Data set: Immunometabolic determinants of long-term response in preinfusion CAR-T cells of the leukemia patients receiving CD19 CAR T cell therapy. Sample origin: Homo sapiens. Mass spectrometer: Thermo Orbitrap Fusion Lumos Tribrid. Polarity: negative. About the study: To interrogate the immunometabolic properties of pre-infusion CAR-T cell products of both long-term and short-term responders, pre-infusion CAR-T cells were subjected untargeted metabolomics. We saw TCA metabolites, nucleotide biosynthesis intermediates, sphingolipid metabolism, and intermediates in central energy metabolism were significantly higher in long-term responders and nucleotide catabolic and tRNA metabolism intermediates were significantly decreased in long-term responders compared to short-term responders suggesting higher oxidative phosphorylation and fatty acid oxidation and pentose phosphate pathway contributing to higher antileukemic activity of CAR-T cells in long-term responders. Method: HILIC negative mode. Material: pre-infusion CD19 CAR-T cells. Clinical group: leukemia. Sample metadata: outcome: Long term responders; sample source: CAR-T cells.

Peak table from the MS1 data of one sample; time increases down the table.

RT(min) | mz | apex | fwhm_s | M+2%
11.06 | 96.9756 | 3.5e4 | 3 | -
11.07 | 124.0404 | 2.3e5 | 10 | -
11.07 | 114.0197 | 1.7e5 | 30 | -
11.07 | 123.0219 | 6.8e4 | 74 | -
11.07 | 336.8875 | 4.0e4 | 22 | -
11.07 | 194.0388 | 3.1e4 | 14 | -
11.07 | 113.0214 | 3.0e4 | 8 | -
11.07 | 357.1040 | 2.9e4 | 36 | -
11.08 | 124.1219 | 1.9e5 | 14 | -
11.08 | 140.0118 | 3.7e4 | 35 | -
11.08 | 202.0487 | 3.0e4 | 7 | -
11.09 | 202.4749 | 3.6e4 | 13 | -
11.09 | 308.8870 | 2.9e4 | 39 | -
11.10 | 116.0353 | 1.4e5 | 27 | -
11.10 | 96.9760 | 3.7e4 | 3 | -
11.10 | 314.9056 | 3.0e4 | 17 | -
11.10 | 212.9104 | 2.9e4 | 39 | -
11.12 | 202.0295 | 4.5e4 | 5 | -
11.13 | 88.0040 | 2.4e5 | 7 | -
11.13 | 87.0088 | 2.3e5 | 23 | -
11.13 | 122.0248 | 1.8e5 | 15 | -
11.13 | 94.0299 | 1.2e5 | 120 | -
11.14 | 201.6823 | 3.4e4 | 10 | -
11.14 | 240.8707 | 3.0e4 | 34 | -
11.14 | 260.9630 | 2.9e4 | 19 | -
11.15 | 234.9758 | 2.4e5 | 42 | -
11.15 | 128.0354 | 1.8e5 | 12 | -
11.15 | 202.0556 | 4.5e4 | 16 | -
11.15 | 298.9315 | 3.3e4 | 36 | -
11.15 | 273.9786 | 3.3e4 | 35 | -
11.15 | 165.0669 | 3.2e4 | 85 | -
11.16 | 88.0040 | 2.5e5 | 2 | -
11.16 | 115.0401 | 2.5e5 | 27 | -
11.17 | 416.0223 | 3.2e4 | 53 | -
11.19 | 88.0040 | 2.5e5 | 5 | -
11.19 | 87.0088 | 2.2e5 | 5 | -
11.22 | 245.9437 | 3.2e4 | 36 | -
11.23 | 202.0303 | 3.2e4 | 4 | -
11.26 | 240.9696 | 4.7e4 | 40 | -
11.27 | 179.0381 | 4.0e4 | 27 | -
11.28 | 202.0900 | 1.5e5 | 13 | -
11.28 | 91.0302 | 1.4e5 | 8 | -
11.29 | 330.8694 | 3.6e4 | 41 | -
11.29 | 128.0353 | 1.6e5 | 5 | -
11.29 | 202.0498 | 3.1e4 | 9 | -
11.30 | 124.1219 | 1.7e5 | 3 | -
11.32 | 96.9759 | 3.7e4 | 7 | -
11.34 | 236.9483 | 3.1e4 | 36 | -
11.35 | 124.1219 | 1.7e5 | 4 | -
11.35 | 202.0612 | 8.9e4 | 26 | -
11.35 | 202.4754 | 3.1e4 | 11 | -
11.36 | 208.9345 | 5.5e4 | 35 | -
11.36 | 96.9762 | 3.6e4 | 8 | -
11.36 | 134.0524 | 3.1e4 | 8 | -
11.36 | 157.0619 | 2.6e4 | 201 | -
11.37 | 88.0040 | 2.5e5 | 10 | -
11.39 | 112.9993 | 3.1e5 | 6 | -
11.40 | 135.0506 | 1.0e5 | 148 | -
11.41 | 124.1220 | 1.8e5 | 10 | -
11.41 | 168.8363 | 8.4e4 | 45 | -
11.42 | 91.0302 | 1.5e5 | 6 | -
11.43 | 374.9921 | 4.2e4 | 25 | -
11.46 | 91.0302 | 1.5e5 | 2 | -
11.46 | 368.8994 | 3.8e4 | 38 | -
11.48 | 88.0041 | 2.6e5 | 4 | -
11.48 | 87.0088 | 2.4e5 | 9 | -
11.48 | 202.0899 | 1.3e5 | 5 | -
11.48 | 220.9958 | 3.4e4 | 36 | -
11.49 | 201.6867 | 3.0e4 | 4 | -
11.50 | 159.0776 | 3.1e4 | 55 | -
11.51 | 276.9406 | 8.7e4 | 35 | -
11.51 | 374.9164 | 4.2e4 | 43 | -
11.51 | 202.9870 | 3.7e4 | 37 | -
11.51 | 192.9587 | 2.8e4 | 45 | -
11.51 | 242.9664 | 2.7e4 | 39 | -
11.52 | 115.0401 | 2.7e5 | 37 | -
11.52 | 100.0041 | 1.7e5 | 49 | -
11.52 | 170.8333 | 1.4e5 | 46 | -
11.52 | 282.9576 | 2.8e4 | 52 | -
11.53 | 87.0088 | 2.4e5 | 4 | -
11.53 | 91.0302 | 1.6e5 | 7 | -
11.53 | 292.9135 | 1.1e5 | 45 | -
11.53 | 174.8286 | 3.6e4 | 43 | -
11.54 | 299.0062 | 9.6e4 | 40 | -
11.54 | 127.0013 | 7.6e4 | 67 | -
11.54 | 142.0203 | 6.0e4 | 70 | -
11.54 | 201.6830 | 3.3e4 | 8 | -
11.54 | 358.9441 | 3.0e4 | 34 | -
11.55 | 88.0040 | 2.7e5 | 5 | -
11.56 | 325.1843 | 4.9e4 | 8 | -
11.57 | 124.0405 | 1.9e5 | 40 | -
11.57 | 124.1220 | 1.8e5 | 12 | -
11.57 | 172.8305 | 7.8e4 | 43 | -
11.57 | 311.1687 | 4.8e4 | 8 | -
11.57 | 247.9562 | 4.6e4 | 35 | -
11.57 | 202.0477 | 3.4e4 | 7 | -
11.58 | 202.0549 | 5.2e4 | 7 | -
11.59 | 96.9762 | 4.1e4 | 37 | -
11.59 | 90.0278 | 4.0e4 | 52 | -
11.62 | 122.0248 | 1.6e5 | 61 | -
11.62 | 118.0299 | 7.8e4 | 76 | -
11.63 | 210.9099 | 2.4e5 | 44 | -
11.63 | 128.0354 | 1.9e5 | 45 | -
11.63 | 116.0353 | 1.5e5 | 12 | -
11.63 | 230.9800 | 1.4e5 | 39 | -
11.63 | 314.9786 | 1.1e5 | 33 | -
11.63 | 231.9784 | 1.0e5 | 5 | -
11.63 | 215.9599 | 8.4e4 | 7 | -
11.63 | 291.9888 | 8.1e4 | 4 | -
11.63 | 189.8582 | 7.2e4 | 56 | -
11.63 | 390.9647 | 7.2e4 | 34 | -
11.63 | 382.8826 | 5.5e4 | 4 | -
11.63 | 218.9597 | 4.5e4 | 34 | -
11.63 | 249.9781 | 4.2e4 | 4 | -
11.63 | 188.9858 | 3.6e4 | 21 | -
11.63 | 235.9735 | 3.2e4 | 16 | -
11.64 | 106.0412 | 3.0e5 | 4 | -
11.64 | 88.0040 | 2.6e5 | 4 | -
11.64 | 91.0302 | 1.7e5 | 5 | -
11.64 | 100.0041 | 1.5e5 | 17 | -
11.64 | 187.8612 | 1.1e5 | 54 | -
11.64 | 208.9307 | 8.1e4 | 8 | -
11.64 | 208.9209 | 6.3e4 | 29 | -
11.64 | 136.0517 | 3.2e4 | 5 | -
11.65 | 202.0896 | 1.4e5 | 4 | -
11.67 | 202.0568 | 8.3e4 | 11 | -
11.67 | 160.8421 | 2.6e5 | 50 | -
11.67 | 87.0088 | 2.3e5 | 13 | -
11.67 | 87.0200 | 4.0e4 | 150 | -
11.68 | 88.0041 | 2.7e5 | 3 | -
11.68 | 94.9950 | 2.7e4 | 77 | -
11.70 | 91.0302 | 1.6e5 | 5 | -
11.71 | 162.8392 | 2.5e5 | 48 | -
11.71 | 134.8653 | 3.1e4 | 41 | -
11.71 | 286.8983 | 2.8e4 | 43 | -
11.72 | 202.0612 | 8.4e4 | 12 | -
11.72 | 184.8867 | 3.9e4 | 37 | -
11.72 | 186.8656 | 3.6e4 | 25 | -
11.72 | 244.8977 | 3.0e4 | 41 | -
11.73 | 116.9286 | 1.6e5 | 6 | -
11.73 | 260.9757 | 4.4e4 | 21 | -
11.74 | 201.6858 | 3.7e4 | 7 | -
11.76 | 202.4732 | 3.5e4 | 19 | -
11.77 | 178.9728 | 1.6e5 | 61 | -
11.79 | 216.9284 | 1.3e5 | 28 | -
11.79 | 223.0200 | 3.4e4 | 68 | -
11.81 | 147.0120 | 9.7e4 | 68 | -
11.81 | 164.8362 | 8.1e4 | 50 | -
11.81 | 202.4759 | 2.9e4 | 3 | -
11.81 | 338.8987 | 2.8e4 | 28 | -
11.82 | 91.0302 | 1.5e5 | 12 | -
11.82 | 198.9183 | 6.4e4 | 24 | -
11.82 | 336.8875 | 4.8e4 | 21 | -
11.85 | 116.9286 | 2.6e5 | 7 | -
11.85 | 112.9993 | 2.7e5 | 2 | -
11.87 | 202.0899 | 1.5e5 | 8 | -
11.87 | 156.9253 | 2.6e4 | 42 | -
11.90 | 85.0044 | 2.4e5 | 14 | -
11.90 | 274.8873 | 2.9e4 | 33 | -
11.92 | 112.9993 | 2.7e5 | 4 | -
11.92 | 174.9470 | 1.2e5 | 46 | -
11.93 | 115.0401 | 2.1e5 | 9 | -
11.94 | 202.4759 | 2.9e4 | 12 | -
11.96 | 154.9283 | 8.3e4 | 45 | -
11.98 | 119.0171 | 2.1e5 | 18 | -
11.98 | 202.0612 | 8.7e4 | 8 | -
12.01 | 198.9838 | 3.8e4 | 43 | -
12.01 | 202.4728 | 3.1e4 | 5 | -
12.02 | 334.8731 | 5.3e4 | 33 | -
12.02 | 177.9033 | 2.6e4 | 45 | -
12.05 | 119.0171 | 2.6e5 | 5 | -
12.05 | 115.0401 | 2.0e5 | 18 | -
12.08 | 111.0201 | 2.8e5 | 12 | -
12.08 | 112.9993 | 2.5e5 | 4 | -
12.09 | 202.0575 | 6.6e4 | 15 | -
12.11 | 202.0644 | 1.7e5 | 45 | -
12.11 | 210.9314 | 5.9e4 | 84 | -
12.12 | 202.0899 | 1.9e5 | 9 | -
12.12 | 112.9879 | 3.0e4 | 7 | -
12.14 | 202.0504 | 4.0e4 | 6 | -
12.15 | 358.9095 | 2.7e4 | 24 | -
12.17 | 112.9993 | 2.5e5 | 3 | -
12.19 | 202.0898 | 1.4e5 | 2 | -
12.20 | 88.0040 | 2.1e5 | 16 | -
12.20 | 243.0062 | 6.0e4 | 128 | -
12.20 | 181.9473 | 5.4e4 | 56 | -
12.21 | 112.9992 | 2.4e5 | 5 | -
12.21 | 91.0302 | 1.5e5 | 8 | -
12.21 | 213.8797 | 4.7e4 | 60 | -
12.24 | 254.9066 | 3.1e4 | 64 | -
12.25 | 201.6852 | 3.8e4 | 35 | -
12.25 | 286.9120 | 2.9e4 | 49 | -
12.26 | 112.9888 | 3.4e4 | 7 | -
12.27 | 214.8797 | 2.9e4 | 41 | -
12.30 | 314.8734 | 2.9e4 | 77 | -
12.32 | 91.0302 | 1.3e5 | 4 | -
12.33 | 112.9894 | 3.4e4 | 10 | -
12.33 | 201.6820 | 3.0e4 | 11 | -
12.36 | 115.0401 | 1.7e5 | 4 | -
12.36 | 91.0302 | 1.4e5 | 13 | -
